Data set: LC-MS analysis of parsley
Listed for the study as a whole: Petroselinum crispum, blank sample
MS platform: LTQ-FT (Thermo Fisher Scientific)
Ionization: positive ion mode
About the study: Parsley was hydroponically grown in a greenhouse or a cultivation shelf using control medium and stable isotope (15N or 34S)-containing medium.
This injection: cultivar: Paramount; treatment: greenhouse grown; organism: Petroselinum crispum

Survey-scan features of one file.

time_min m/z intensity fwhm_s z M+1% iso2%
11.85 516.973 4.7e4 31 - - -
11.85 483.723 4.5e4 31 - - -
11.85 517.966 4.4e4 33 - - -
11.85 512.248 4.4e4 13 - - -
11.85 381.022 4.0e4 26 - - -
11.85 519.587 3.8e4 42 - - -
11.85 184.073 3.7e4 10 - - -
11.85 611.952 3.7e4 29 - - -
11.85 878.087 3.7e4 9 - - -
11.85 845.079 3.4e4 29 - - -
11.85 516.231 3.3e4 43 - - -
11.85 676.599 3.2e4 15 - - -
11.85 381.013 3.0e4 25 - - -
11.85 424.986 2.8e4 16 - - -
11.85 581.527 2.7e4 19 - - -
11.88 750.206 1.3e5 29 - - -
11.88 967.423 1.1e5 29 - - -
11.88 747.088 1.1e5 29 - - -
11.88 731.352 1.1e5 11 - - -
11.88 1381.139 1.1e5 19 - - -
11.88 480.418 1.0e5 29 - - -
11.88 748.644 9.7e4 33 - - -
11.88 690.595 9.6e4 36 - - -
11.88 560.321 9.3e4 33 - - -
11.88 1104.920 9.1e4 24 - - -
11.88 677.024 8.3e4 34 - - -
11.88 552.479 8.2e4 18 - - -
11.88 673.221 8.0e4 34 - - -
11.88 441.978 7.6e4 14 - - -
11.88 675.751 7.4e4 29 - - -
11.88 849.949 7.4e4 27 - - -
11.88 615.794 7.0e4 27 - - -
11.88 1125.875 6.4e4 51 - - -
11.88 441.984 6.3e4 27 - - -
11.88 517.345 6.3e4 33 - - -
11.88 552.463 6.3e4 18 - - -
11.88 482.102 6.2e4 31 - - -
11.88 974.801 6.0e4 9 - - -
11.88 1354.001 5.8e4 33 - - -
11.88 1227.687 5.8e4 16 - - -
